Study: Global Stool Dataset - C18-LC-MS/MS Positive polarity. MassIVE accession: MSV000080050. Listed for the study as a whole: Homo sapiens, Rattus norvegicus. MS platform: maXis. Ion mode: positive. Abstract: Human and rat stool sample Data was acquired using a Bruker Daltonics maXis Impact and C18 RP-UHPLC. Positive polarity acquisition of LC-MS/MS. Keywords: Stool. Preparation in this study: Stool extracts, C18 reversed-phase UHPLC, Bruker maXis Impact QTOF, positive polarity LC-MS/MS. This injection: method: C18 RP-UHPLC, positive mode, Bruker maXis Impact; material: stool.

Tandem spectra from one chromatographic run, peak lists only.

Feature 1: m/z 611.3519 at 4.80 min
1) 109.0644/39
2) 111.0446/88
3) 126.0924/37
4) 133.0856/347
5) 137.0611/66
6) 155.0711/126
7) 166.0861/80
8) 177.1116/149
9) 180.1015/169
10) 195.1220/53
11) 199.0951/72
12) 239.1467/38
13) 243.1232/42
14) 287.1469/50
15) 331.1742/48
16) 343.1648/546
17) 344.1721/561
18) 345.1803/999
19) 346.1834/194
20) 466.2316/96
21) 467.2384/49
22) 468.2469/75
23) 469.2556/74
24) 470.2639/757
25) 471.2664/235
26) 484.2444/45
27) 485.2468/44
28) 486.2594/718
29) 487.2628/202
30) 488.2638/45
31) 565.3004/48
32) 591.3169/112
33) 592.3161/60
34) 608.3168/45
35) 608.8208/106
36) 609.3258/245

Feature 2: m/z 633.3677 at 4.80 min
1) 111.0441/194
2) 113.0598/100
3) 133.0854/934
4) 134.0895/122
5) 137.0605/203
6) 155.0705/248
7) 159.0907/89
8) 166.0842/87
9) 173.0820/94
10) 175.0958/207
11) 177.1109/534
12) 180.1017/205
13) 195.1212/92
14) 199.0962/150
15) 215.1358/104
16) 217.1046/90
17) 221.1353/93
18) 229.1538/106
19) 239.1527/150
20) 243.1216/351
21) 261.1316/109
22) 283.1740/120
23) 287.1469/183
24) 305.1541/132
25) 331.1718/232
26) 343.1655/134
27) 375.1995/158
28) 393.2101/87
29) 437.2370/92
30) 438.2325/85
31) 608.8109/128
32) 630.3301/791
33) 630.8338/999
34) 631.2509/86
35) 631.3304/625
36) 631.8349/241

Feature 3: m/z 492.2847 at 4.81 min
1) 99.0448/616
2) 110.0698/205
3) 111.0414/174
4) 120.0796/185
5) 122.0644/192
6) 126.0634/149
7) 133.0862/628
8) 137.0618/232
9) 156.0712/169
10) 162.0926/143
11) 166.0878/204
12) 177.1106/290
13) 180.1018/999
14) 189.1020/170
15) 197.0857/150
16) 199.1053/525
17) 199.1771/160
18) 202.0481/145
19) 212.0887/151
20) 214.0869/165
21) 216.0717/142
22) 216.1014/215
23) 233.1641/172
24) 243.1196/242
25) 246.0747/164
26) 251.0820/148
27) 258.1215/152
28) 260.1277/139
29) 263.1352/154
30) 269.1003/147
31) 277.0942/143
32) 293.1894/149
33) 349.1379/155
34) 368.1346/150
35) 490.2551/141
36) 492.2919/203

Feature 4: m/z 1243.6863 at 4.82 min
1) 113.0616/8
2) 133.0860/49
3) 134.0889/18
4) 136.0758/8
5) 137.0612/13
6) 138.0639/8
7) 139.0735/8
8) 155.0710/12
9) 175.0960/13
10) 177.1115/34
11) 178.1157/16
12) 180.1030/17
13) 181.0484/10
14) 195.1244/7
15) 219.1249/9
16) 221.1388/18
17) 222.1430/7
18) 243.1237/8
19) 287.1500/25
20) 288.1515/16
21) 331.0825/9
22) 331.1730/33
23) 375.2011/10
24) 376.2007/10
25) 399.1424/8
26) 401.1474/7
27) 419.2244/17
28) 465.2583/8
29) 507.2757/10
30) 1222.7040/13
31) 1223.7073/8
32) 1238.7305/8
33) 1239.7349/13
34) 1240.7366/12
35) 1241.7443/7
36) 1243.6874/999

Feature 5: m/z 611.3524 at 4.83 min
1) 111.0438/34
2) 124.0764/34
3) 133.0858/145
4) 137.0587/36
5) 142.0871/52
6) 155.0703/32
7) 166.0868/73
8) 177.1124/62
9) 180.1018/50
10) 287.1481/34
11) 343.1652/48
12) 344.1725/69
13) 345.1819/983
14) 346.1847/161
15) 470.2661/999
16) 471.2687/270
17) 472.2709/49
18) 486.2607/712
19) 487.2631/215
20) 488.2638/33
21) 611.3454/991

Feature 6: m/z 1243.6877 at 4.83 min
1) 113.0574/11
2) 133.0857/58
3) 134.0875/8
4) 137.0612/11
5) 153.0534/9
6) 155.0757/13
7) 166.0873/10
8) 177.1119/39
9) 178.1171/12
10) 181.0878/9
11) 199.0953/12
12) 221.1393/11
13) 243.1232/14
14) 267.1728/9
15) 287.1474/27
16) 288.1534/11
17) 289.1588/10
18) 327.1237/8
19) 331.1746/23
20) 332.1780/16
21) 356.1880/8
22) 371.2313/9
23) 375.1999/32
24) 376.2091/8
25) 419.2291/15
26) 420.2316/10
27) 459.2791/8
28) 463.2472/10
29) 464.2594/9
30) 465.2808/8
31) 552.3146/9
32) 655.0971/8
33) 1238.7570/10
34) 1239.7319/19
35) 1240.7405/11
36) 1243.6888/999

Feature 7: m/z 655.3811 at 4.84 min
1) 111.0443/159
2) 120.0827/56
3) 131.0695/83
4) 133.0858/999
5) 134.0890/105
6) 137.0600/117
7) 155.0708/142
8) 157.0859/69
9) 175.0950/89
10) 177.1118/533
11) 178.1140/71
12) 180.1019/135
13) 181.0908/58
14) 195.1227/109
15) 199.0977/54
16) 221.1388/110
17) 225.1113/93
18) 239.1484/101
19) 243.1227/204
20) 283.1762/157
21) 287.1471/141
22) 305.1572/54
23) 327.2010/106
24) 331.1761/139
25) 349.1852/61
26) 371.2292/60
27) 375.2011/151
28) 376.2044/53
29) 383.1247/53
30) 419.2256/96
31) 437.2365/68
32) 507.2819/61
33) 652.3433/288
34) 652.8455/271
35) 653.3480/195
36) 653.8501/64

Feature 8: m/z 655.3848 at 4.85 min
1) 99.0458/73
2) 111.0449/213
3) 113.0605/105
4) 117.0915/70
5) 125.0598/62
6) 131.0715/68
7) 133.0862/999
8) 134.0915/149
9) 137.0597/148
10) 151.0979/82
11) 155.0701/195
12) 157.0854/74
13) 175.0962/154
14) 177.1125/560
15) 178.1157/80
16) 180.1017/117
17) 195.1227/88
18) 199.0958/124
19) 217.1086/70
20) 221.1377/77
21) 239.1489/227
22) 243.1243/128
23) 261.1273/90
24) 283.1747/80
25) 287.1497/193
26) 305.1568/77
27) 327.2025/83
28) 331.1758/153
29) 375.2011/154
30) 419.2264/129
31) 481.2607/85
32) 630.3347/83
33) 652.3456/697
34) 652.8486/590
35) 653.3474/360
36) 653.8447/130

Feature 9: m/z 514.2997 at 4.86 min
1) 99.0454/401
2) 100.0525/145
3) 102.0694/201
4) 111.0454/186
5) 116.0703/166
6) 120.0819/199
7) 122.0660/257
8) 129.0537/201
9) 133.0655/144
10) 133.0865/999
11) 144.0788/254
12) 155.0719/361
13) 166.0906/367
14) 168.1040/174
15) 173.0871/159
16) 177.1138/181
17) 180.1025/417
18) 224.1035/222
19) 225.1277/280
20) 226.1239/193
21) 243.1231/264
22) 245.1322/141
23) 252.1038/162
24) 253.0862/147
25) 284.1494/151
26) 293.1850/182
27) 321.1369/142
28) 343.1573/161
29) 343.1917/176
30) 351.1664/140
31) 386.1900/230
32) 388.1943/162
33) 389.2093/559
34) 390.2122/167
35) 498.2167/174
36) 514.2930/335

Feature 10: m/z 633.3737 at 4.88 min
1) 91.0467/44
2) 95.0501/74
3) 99.0443/71
4) 111.0450/165
5) 113.0595/146
6) 125.0610/47
7) 131.0714/109
8) 133.0867/999
9) 134.0903/63
10) 137.0606/139
11) 151.0974/43
12) 155.0703/229
13) 156.0767/66
14) 157.0855/74
15) 175.0978/91
16) 177.1127/493
17) 178.1163/53
18) 180.1014/84
19) 195.1244/131
20) 199.0971/147
21) 221.1397/78
22) 239.1506/143
23) 243.1226/194
24) 283.1771/90
25) 287.1494/124
26) 297.1206/43
27) 327.1990/79
28) 331.1744/129
29) 343.1681/365
30) 344.1718/130
31) 371.2295/44
32) 375.2012/85
33) 415.2556/46
34) 511.2289/46
35) 630.8318/54
36) 631.3452/83

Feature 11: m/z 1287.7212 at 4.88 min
1) 116.0677/9
2) 133.0870/83
3) 134.0909/13
4) 135.0983/8
5) 137.0596/9
6) 147.0476/13
7) 155.0688/14
8) 175.0993/11
9) 177.1127/54
10) 181.0871/11
11) 199.0950/18
12) 201.1119/14
13) 219.1219/13
14) 221.1417/16
15) 225.1078/9
16) 233.1425/12
17) 243.1202/15
18) 251.1427/10
19) 265.1620/10
20) 283.1766/9
21) 287.1504/19
22) 288.1535/12
23) 331.0818/14
24) 331.1782/25
25) 343.0944/8
26) 375.2018/24
27) 376.2065/13
28) 419.2287/27
29) 463.2588/18
30) 595.3393/11
31) 1266.7361/15
32) 1282.7767/12
33) 1283.7627/9
34) 1284.7853/21
35) 1285.7793/9
36) 1287.7209/999

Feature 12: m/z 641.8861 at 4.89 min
1) 111.0438/205
2) 113.0604/92
3) 131.0720/147
4) 133.0866/999
5) 134.0902/126
6) 137.0617/91
7) 144.0769/100
8) 155.0715/227
9) 173.0794/105
10) 175.0970/90
11) 177.1136/551
12) 180.1026/174
13) 195.1228/102
14) 199.0967/96
15) 217.1040/161
16) 221.1392/104
17) 239.1490/137
18) 243.1244/210
19) 261.1322/237
20) 283.1758/153
21) 287.1493/141
22) 305.1585/317
23) 327.2004/87
24) 331.1750/172
25) 349.1853/303
26) 350.1865/86
27) 375.2034/91
28) 393.2107/299
29) 415.2555/91
30) 437.2388/413
31) 481.2644/392
32) 503.2480/96
33) 525.2911/208
34) 569.3141/92
35) 609.3140/103
36) 639.3351/100

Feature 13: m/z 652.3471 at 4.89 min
1) 111.0451/70
2) 133.0862/275
3) 137.0596/38
4) 139.0745/34
5) 144.0780/40
6) 155.0691/82
7) 156.0708/37
8) 157.0856/51
9) 168.1018/35
10) 175.0979/43
11) 177.1128/83
12) 180.1025/65
13) 195.1232/31
14) 199.0981/58
15) 221.1380/42
16) 239.1510/30
17) 243.1214/60
18) 261.1312/67
19) 283.1763/40
20) 287.1473/49
21) 305.1570/92
22) 331.1755/51
23) 349.1841/35
24) 365.1525/32
25) 375.2045/32
26) 393.2084/97
27) 419.2309/32
28) 437.2357/111
29) 481.2639/107
30) 482.2683/37
31) 525.2909/109
32) 569.3152/57
33) 630.3361/63
34) 630.8258/31
35) 650.2797/35
36) 652.3469/999

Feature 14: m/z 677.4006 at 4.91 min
1) 111.0446/140
2) 113.0595/80
3) 120.0809/75
4) 131.0711/88
5) 133.0868/999
6) 134.0909/106
7) 137.0612/141
8) 155.0710/137
9) 175.0963/126
10) 177.1131/576
11) 178.1192/89
12) 180.1026/97
13) 195.1241/102
14) 199.0972/104
15) 221.1395/115
16) 235.1090/66
17) 239.1491/100
18) 243.1232/165
19) 261.1307/100
20) 283.1774/82
21) 287.1509/169
22) 327.2034/108
23) 331.1768/188
24) 350.1356/104
25) 371.2284/92
26) 375.2036/135
27) 419.2302/78
28) 437.2380/65
29) 449.2062/56
30) 463.2532/75
31) 481.2614/64
32) 507.2811/71
33) 674.3620/358
34) 674.8615/368
35) 675.3610/193
36) 675.8635/90

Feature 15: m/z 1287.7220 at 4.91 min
1) 131.0688/15
2) 133.0871/91
3) 134.0949/17
4) 155.0718/13
5) 175.0975/14
6) 177.1123/50
7) 179.1207/15
8) 180.1024/20
9) 181.0479/16
10) 200.1014/15
11) 221.1385/26
12) 243.1216/24
13) 244.1236/14
14) 246.1455/14
15) 265.1660/14
16) 269.1404/14
17) 270.1477/14
18) 275.1443/15
19) 287.1532/35
20) 288.1530/17
21) 319.1115/15
22) 327.1996/15
23) 331.1767/38
24) 334.1011/19
25) 375.2049/25
26) 376.2017/19
27) 395.2303/14
28) 419.2303/36
29) 495.1820/13
30) 507.2864/17
31) 552.3127/14
32) 584.3495/13
33) 674.3574/18
34) 1282.7490/17
35) 1283.7754/15
36) 1287.7238/999

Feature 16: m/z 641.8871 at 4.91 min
1) 133.0864/196
2) 151.0966/32
3) 155.0713/78
4) 177.1127/126
5) 180.1021/94
6) 195.1256/32
7) 199.0965/31
8) 217.1037/33
9) 239.1524/33
10) 261.1315/77
11) 271.1425/50
12) 272.1468/36
13) 286.1595/47
14) 305.1570/48
15) 329.1558/37
16) 331.1708/34
17) 343.1674/325
18) 344.1733/879
19) 345.1776/999
20) 346.1805/412
21) 347.1780/45
22) 349.1855/122
23) 393.2122/66
24) 437.2422/81
25) 469.2583/97
26) 470.2629/149
27) 471.2655/145
28) 472.2727/38
29) 481.2641/75
30) 512.2414/32
31) 513.2468/123
32) 514.2467/115
33) 525.2947/57
34) 638.3301/412
35) 639.3321/359
36) 640.3347/125

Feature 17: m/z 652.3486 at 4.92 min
1) 95.0495/76
2) 99.0452/147
3) 111.0444/203
4) 113.0615/132
5) 131.0737/75
6) 133.0869/999
7) 135.0735/53
8) 137.0607/192
9) 139.0760/71
10) 155.0710/208
11) 157.0876/52
12) 175.0970/175
13) 177.1132/448
14) 180.1024/133
15) 195.1229/146
16) 199.0971/215
17) 201.1155/84
18) 219.1209/63
19) 221.1387/125
20) 229.1545/75
21) 239.1512/216
22) 243.1267/134
23) 261.1335/89
24) 283.1765/118
25) 287.1505/192
26) 293.1884/50
27) 305.1614/64
28) 327.2038/55
29) 331.1762/140
30) 375.2015/120
31) 393.2120/67
32) 415.2557/90
33) 463.2584/53
34) 525.2911/50
35) 650.3448/52
36) 652.3457/508

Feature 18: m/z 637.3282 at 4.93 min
1) 343.1680/429
2) 344.1763/999
3) 345.1786/235
4) 469.2597/175
5) 470.2630/60
6) 512.2415/136
7) 513.2454/38
8) 637.3278/385

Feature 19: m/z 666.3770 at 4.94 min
1) 111.0420/260
2) 131.0707/169
3) 133.0872/999
4) 134.0897/172
5) 137.0612/234
6) 144.0783/161
7) 155.0715/278
8) 157.0885/109
9) 168.1039/123
10) 173.0787/144
11) 177.1122/607
12) 180.1016/254
13) 195.1218/241
14) 199.0974/174
15) 217.1048/224
16) 239.1523/123
17) 243.1246/228
18) 261.1319/610
19) 262.1330/124
20) 287.1498/186
21) 305.1588/612
22) 327.2038/132
23) 331.1751/142
24) 349.1848/455
25) 375.2000/128
26) 393.2097/463
27) 419.2284/121
28) 437.2375/744
29) 438.2411/189
30) 481.2650/678
31) 482.2650/252
32) 525.2897/596
33) 526.2922/187
34) 565.2848/110
35) 569.3155/207
36) 591.3058/140

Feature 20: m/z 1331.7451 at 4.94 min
1) 111.0430/10
2) 113.0608/10
3) 131.0680/14
4) 133.0871/82
5) 134.0880/13
6) 137.0603/15
7) 155.0760/14
8) 157.0888/17
9) 175.0971/12
10) 177.1132/58
11) 178.1145/17
12) 181.0824/11
13) 219.1234/18
14) 221.1406/12
15) 243.1239/13
16) 287.1481/25
17) 289.1635/9
18) 313.1611/13
19) 331.1755/15
20) 371.2302/9
21) 375.2046/46
22) 419.2283/16
23) 420.2369/31
24) 464.2627/9
25) 507.2766/11
26) 508.2865/11
27) 531.2536/10
28) 602.2862/9
29) 637.3216/11
30) 1310.7592/10
31) 1312.7836/11
32) 1326.7823/11
33) 1327.7903/18
34) 1328.7977/14
35) 1329.8020/10
36) 1331.7482/999

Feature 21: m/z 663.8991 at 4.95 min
1) 111.0458/87
2) 133.0868/999
3) 134.0892/91
4) 137.0592/123
5) 155.0717/178
6) 175.0965/69
7) 177.1122/323
8) 178.1180/69
9) 180.1028/255
10) 195.1238/80
11) 199.0984/129
12) 217.1049/153
13) 221.1392/150
14) 239.1492/170
15) 243.1244/76
16) 261.1316/190
17) 283.1779/121
18) 287.1506/145
19) 305.1567/269
20) 327.2010/101
21) 331.1771/76
22) 349.1859/356
23) 371.2304/91
24) 375.2000/90
25) 393.2115/316
26) 394.2126/77
27) 437.2379/297
28) 438.2398/67
29) 463.2558/65
30) 481.2642/411
31) 482.2645/80
32) 507.2783/66
33) 525.2887/390
34) 567.3130/65
35) 569.3162/170
36) 609.3071/67

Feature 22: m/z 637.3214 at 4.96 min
1) 343.1645/392
2) 344.1726/999
3) 345.1754/209
4) 346.1765/31
5) 469.2545/152
6) 470.2584/60
7) 512.2366/115
8) 513.2391/38
9) 637.3214/282

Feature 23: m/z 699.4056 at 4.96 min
1) 111.0437/168
2) 113.0586/88
3) 131.0685/75
4) 133.0855/999
5) 134.0888/91
6) 137.0595/113
7) 151.0937/57
8) 155.0694/201
9) 157.0853/77
10) 175.0964/87
11) 177.1107/517
12) 178.1128/61
13) 180.1011/108
14) 195.1210/108
15) 199.0943/106
16) 221.1371/113
17) 239.1491/100
18) 243.1225/134
19) 283.1731/164
20) 287.1481/165
21) 327.1996/108
22) 331.1742/121
23) 371.2249/58
24) 375.1985/140
25) 376.1986/95
26) 393.2081/69
27) 415.2526/64
28) 419.2241/123
29) 437.2335/80
30) 463.2542/93
31) 481.2581/75
32) 507.2762/60
33) 696.3630/551
34) 696.8655/361
35) 697.3704/209
36) 697.8692/101

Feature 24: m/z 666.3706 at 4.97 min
1) 111.0432/246
2) 113.0583/202
3) 120.0800/127
4) 133.0854/999
5) 134.0873/191
6) 136.0742/125
7) 155.0691/167
8) 173.0793/185
9) 175.0950/141
10) 177.1109/335
11) 180.1007/302
12) 181.0499/162
13) 195.1219/127
14) 217.1048/193
15) 239.1464/137
16) 243.1216/223
17) 261.1291/395
18) 283.1741/137
19) 287.1457/171
20) 303.1387/132
21) 305.1551/407
22) 327.2055/165
23) 349.1823/535
24) 393.2081/662
25) 394.2075/145
26) 419.2259/168
27) 437.2350/786
28) 438.2382/243
29) 481.2583/808
30) 482.2631/240
31) 525.2847/494
32) 526.2880/168
33) 569.3100/574
34) 570.3135/154
35) 613.3336/194
36) 664.3439/139

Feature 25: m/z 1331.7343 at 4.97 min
1) 95.0479/30
2) 128.0646/20
3) 133.0854/124
4) 134.0886/64
5) 137.0603/34
6) 155.0674/26
7) 171.1026/26
8) 175.0942/24
9) 177.1129/69
10) 178.1153/34
11) 180.0995/38
12) 199.0945/20
13) 219.1223/26
14) 244.1282/29
15) 287.0882/22
16) 287.1469/20
17) 288.1501/19
18) 305.1846/19
19) 331.1694/33
20) 343.0873/24
21) 355.0823/23
22) 364.1325/19
23) 371.2203/22
24) 375.2018/35
25) 393.1120/19
26) 415.2590/29
27) 437.2180/20
28) 463.2534/24
29) 464.2583/24
30) 489.2687/22
31) 522.1799/21
32) 552.3154/24
33) 854.2228/19
34) 1296.9723/24
35) 1326.7559/26
36) 1331.7345/999

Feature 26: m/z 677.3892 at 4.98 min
1) 95.0482/46
2) 99.0430/59
3) 111.0432/171
4) 113.0588/106
5) 131.0690/88
6) 133.0848/999
7) 134.0880/61
8) 135.0714/43
9) 137.0579/141
10) 139.0735/43
11) 153.0533/42
12) 155.0683/174
13) 156.0729/51
14) 157.0840/43
15) 175.0948/110
16) 177.1103/440
17) 178.1145/57
18) 180.0994/65
19) 195.1201/72
20) 199.0937/164
21) 221.1363/90
22) 239.1451/95
23) 243.1200/138
24) 269.1353/44
25) 283.1730/84
26) 287.1453/107
27) 288.1476/45
28) 327.1984/73
29) 331.1709/101
30) 371.2229/57
31) 375.1966/117
32) 419.2215/57
33) 463.2512/57
34) 674.3489/60
35) 674.8525/61
36) 675.3438/44

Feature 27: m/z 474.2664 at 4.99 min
1) 136.0855/180
2) 168.0998/32
3) 170.0897/74
4) 180.1002/34
5) 182.0908/999
6) 183.0930/97
7) 474.2667/102

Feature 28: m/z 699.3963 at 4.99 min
1) 95.0453/60
2) 111.0421/135
3) 113.0570/121
4) 131.0684/71
5) 133.0849/775
6) 134.0871/94
7) 136.0749/57
8) 137.0586/113
9) 155.0688/126
10) 166.0874/52
11) 173.0779/67
12) 175.0932/113
13) 177.1093/395
14) 180.1007/115
15) 183.1456/56
16) 195.1219/74
17) 199.0928/61
18) 221.1366/66
19) 239.1447/65
20) 243.1202/119
21) 261.1296/96
22) 287.1455/117
23) 305.1540/113
24) 327.1942/85
25) 331.1701/68
26) 349.1775/130
27) 371.2217/61
28) 393.2039/110
29) 437.2328/140
30) 481.2578/186
31) 525.2811/170
32) 569.3053/105
33) 696.3632/999
34) 696.8646/768
35) 697.3659/484
36) 697.8636/176

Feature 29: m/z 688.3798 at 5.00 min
1) 111.0429/124
2) 113.0574/89
3) 133.0841/999
4) 134.0893/90
5) 137.0582/99
6) 144.0745/118
7) 153.0530/109
8) 155.0684/121
9) 166.0873/91
10) 173.0769/94
11) 177.1098/416
12) 178.1119/117
13) 180.0992/97
14) 195.1188/99
15) 199.0957/161
16) 217.1028/104
17) 221.1352/125
18) 239.1447/110
19) 243.1171/121
20) 261.1285/202
21) 283.1709/134
22) 287.1444/89
23) 305.1534/273
24) 306.1568/100
25) 331.1728/121
26) 349.1788/352
27) 393.2049/337
28) 394.2136/97
29) 419.2186/117
30) 437.2306/440
31) 438.2390/113
32) 481.2554/382
33) 482.2625/115
34) 525.2812/317
35) 569.3075/207
36) 613.3345/112

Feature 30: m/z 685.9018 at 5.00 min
1) 111.0425/160
2) 113.0590/117
3) 125.0585/63
4) 133.0846/999
5) 137.0576/135
6) 155.0687/127
7) 173.0782/64
8) 175.0933/95
9) 177.1102/497
10) 180.0998/114
11) 195.1200/126
12) 199.0945/84
13) 217.1021/128
14) 221.1333/106
15) 239.1452/170
16) 243.1210/124
17) 261.1281/156
18) 265.1580/63
19) 283.1736/117
20) 287.1439/91
21) 305.1531/276
22) 327.1978/140
23) 331.1697/118
24) 349.1799/252
25) 350.1852/85
26) 375.1984/79
27) 393.2059/258
28) 437.2302/312
29) 438.2327/78
30) 459.2776/65
31) 481.2578/359
32) 525.2817/344
33) 526.2798/61
34) 565.2787/62
35) 569.3076/170
36) 613.3324/99

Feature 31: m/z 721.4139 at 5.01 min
1) 111.0433/138
2) 113.0591/69
3) 131.0701/136
4) 133.0847/999
5) 134.0872/69
6) 137.0571/104
7) 155.0684/181
8) 157.0843/80
9) 175.0942/96
10) 177.1102/594
11) 178.1138/87
12) 180.1010/71
13) 181.0839/72
14) 182.0801/57
15) 195.1212/104
16) 199.0948/122
17) 221.1371/125
18) 239.1469/81
19) 243.1205/155
20) 283.1697/93
21) 287.1456/126
22) 305.1586/55
23) 309.1849/57
24) 327.1986/131
25) 331.1707/177
26) 349.1791/73
27) 371.2236/103
28) 375.1966/228
29) 419.2214/117
30) 437.2292/76
31) 463.2483/75
32) 507.2774/98
33) 718.3753/485
34) 718.8752/347
35) 719.3789/290
36) 719.8794/94

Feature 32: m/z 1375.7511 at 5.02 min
1) 131.0673/16
2) 133.0845/129
3) 134.0865/24
4) 137.0565/23
5) 139.0697/17
6) 177.1103/82
7) 180.0988/24
8) 181.0485/17
9) 219.1221/29
10) 221.1352/39
11) 225.1119/17
12) 243.1227/33
13) 263.1421/17
14) 270.1401/17
15) 287.1481/28
16) 293.1766/28
17) 303.1701/16
18) 305.1847/17
19) 307.1676/17
20) 309.1910/17
21) 331.0801/29
22) 331.1716/17
23) 375.1969/33
24) 376.2048/23
25) 413.1787/17
26) 420.2248/21
27) 457.1037/18
28) 463.2546/27
29) 503.3076/20
30) 507.2739/28
31) 551.3049/22
32) 579.2810/18
33) 595.3193/19
34) 1371.7839/17
35) 1373.8093/17
36) 1375.7540/999

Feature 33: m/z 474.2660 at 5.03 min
1) 136.0851/176
2) 162.1006/42
3) 166.0828/36
4) 168.0994/75
5) 170.0876/62
6) 177.1097/32
7) 180.0998/105
8) 182.0904/999
9) 183.0927/90
10) 229.0454/50
11) 305.1515/31
12) 345.1774/60
13) 346.1234/123
14) 346.1797/181
15) 347.1246/77
16) 347.1832/68
17) 349.1791/32
18) 393.2058/48
19) 471.2635/149
20) 474.2675/97

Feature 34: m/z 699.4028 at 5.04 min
1) 95.0484/63
2) 99.0436/75
3) 111.0426/133
4) 113.0586/79
5) 131.0700/62
6) 133.0849/999
7) 134.0889/68
8) 135.0708/38
9) 137.0587/183
10) 151.0947/50
11) 153.0540/33
12) 155.0688/140
13) 157.0834/39
14) 175.0942/113
15) 177.1105/463
16) 178.1145/46
17) 195.1206/61
18) 199.0948/72
19) 201.1104/31
20) 219.1195/41
21) 221.1349/79
22) 239.1469/74
23) 243.1216/120
24) 283.1724/88
25) 287.1456/87
26) 327.1981/79
27) 331.1709/74
28) 375.1983/94
29) 419.2203/65
30) 481.2605/31
31) 507.2758/32
32) 696.3633/73
33) 696.8652/56

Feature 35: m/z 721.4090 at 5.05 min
1) 111.0419/89
2) 113.0578/57
3) 131.0676/57
4) 133.0845/861
5) 134.0871/71
6) 137.0585/119
7) 155.0672/105
8) 168.0980/82
9) 175.0942/113
10) 177.1106/333
11) 195.1211/78
12) 199.0947/92
13) 221.1354/85
14) 239.1475/76
15) 243.1200/59
16) 261.1277/100
17) 283.1696/62
18) 287.1448/148
19) 303.1678/59
20) 305.1546/94
21) 331.1677/84
22) 349.1786/74
23) 371.2253/61
24) 375.1964/87
25) 393.2062/103
26) 404.2573/62
27) 437.2308/144
28) 438.2328/66
29) 481.2545/124
30) 525.2823/142
31) 569.3068/103
32) 613.3288/85
33) 718.3749/999
34) 718.8778/699
35) 719.3763/457
36) 719.8832/76

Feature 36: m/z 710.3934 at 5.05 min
1) 111.0438/134
2) 131.0676/89
3) 133.0846/999
4) 134.0871/124
5) 137.0580/129
6) 155.0678/102
7) 173.0774/117
8) 175.0932/118
9) 177.1103/459
10) 180.0999/112
11) 195.1208/115
12) 199.0937/165
13) 217.1022/101
14) 221.1348/130
15) 239.1483/107
16) 243.1200/198
17) 261.1280/270
18) 283.1722/85
19) 287.1437/150
20) 305.1521/238
21) 321.1777/111
22) 327.1973/111
23) 331.1707/135
24) 349.1793/362
25) 371.2235/92
26) 375.1953/109
27) 393.2058/414
28) 394.2086/105
29) 437.2321/455
30) 438.2348/137
31) 481.2567/597
32) 482.2608/88
33) 525.2829/394
34) 526.2856/114
35) 569.3100/308
36) 613.3317/129

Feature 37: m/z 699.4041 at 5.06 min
1) 91.0459/35
2) 111.0432/105
3) 113.0585/96
4) 117.0884/30
5) 131.0690/83
6) 133.0848/999
7) 134.0884/67
8) 137.0589/97
9) 155.0678/143
10) 157.0844/44
11) 168.1006/36
12) 175.0946/100
13) 177.1103/436
14) 178.1126/54
15) 180.1023/34
16) 181.0834/35
17) 195.1215/82
18) 199.0933/57
19) 201.1114/32
20) 219.1208/31
21) 221.1368/63
22) 239.1450/102
23) 243.1207/67
24) 283.1717/74
25) 287.1470/85
26) 321.1754/52
27) 327.1979/52
28) 331.1711/81
29) 332.1786/38
30) 371.2228/31
31) 375.1975/61
32) 376.1982/45
33) 415.2505/51
34) 419.2253/47
35) 463.2472/33
36) 507.2746/36

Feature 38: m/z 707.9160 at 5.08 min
1) 111.0427/112
2) 133.0850/999
3) 134.0882/114
4) 153.0513/120
5) 155.0692/211
6) 157.0835/124
7) 166.0859/142
8) 168.0990/215
9) 177.1112/497
10) 180.0997/389
11) 181.0500/134
12) 195.1203/127
13) 221.1341/148
14) 243.1237/208
15) 261.1293/247
16) 270.1804/119
17) 283.1725/171
18) 287.1456/236
19) 293.1868/215
20) 305.1542/275
21) 309.1534/140
22) 321.1770/129
23) 327.1977/240
24) 349.1797/432
25) 393.2044/468
26) 419.2180/295
27) 437.2304/405
28) 438.2326/150
29) 481.2585/623
30) 503.2981/115
31) 525.2852/396
32) 526.2829/124
33) 569.3083/333
34) 595.3492/114
35) 613.3353/259
36) 706.3044/130

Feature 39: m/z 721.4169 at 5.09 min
1) 95.0493/52
2) 99.0439/64
3) 111.0433/132
4) 113.0590/89
5) 117.0904/35
6) 131.0697/101
7) 133.0849/999
8) 134.0884/98
9) 135.0733/37
10) 137.0590/119
11) 139.0747/64
12) 151.0949/34
13) 155.0693/179
14) 157.0838/49
15) 175.0949/105
16) 177.1107/409
17) 178.1150/50
18) 180.0990/35
19) 181.0851/34
20) 195.1209/96
21) 199.0944/101
22) 201.1113/45
23) 221.1371/77
24) 239.1464/93
25) 243.1209/103
26) 283.1717/82
27) 287.1470/72
28) 327.1986/77
29) 331.1719/61
30) 371.2262/35
31) 375.1985/79
32) 419.2238/92
33) 463.2465/51
34) 472.2032/35
35) 718.3768/79
36) 718.8752/47

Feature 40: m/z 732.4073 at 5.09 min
1) 111.0430/183
2) 113.0590/138
3) 133.0848/999
4) 134.0875/102
5) 137.0577/153
6) 155.0699/145
7) 175.0942/144
8) 177.1100/718
9) 178.1137/89
10) 180.1002/130
11) 195.1194/136
12) 199.0958/158
13) 201.1102/109
14) 217.1037/156
15) 221.1372/91
16) 239.1431/107
17) 243.1192/121
18) 261.1277/249
19) 283.1746/137
20) 287.1445/221
21) 305.1528/326
22) 331.1727/191
23) 349.1782/349
24) 371.2233/93
25) 375.1988/100
26) 393.2069/465
27) 394.2096/110
28) 419.2222/107
29) 437.2307/439
30) 438.2359/103
31) 481.2581/429
32) 525.2830/483
33) 526.2848/112
34) 569.3076/267
35) 570.3107/93
36) 613.3345/136
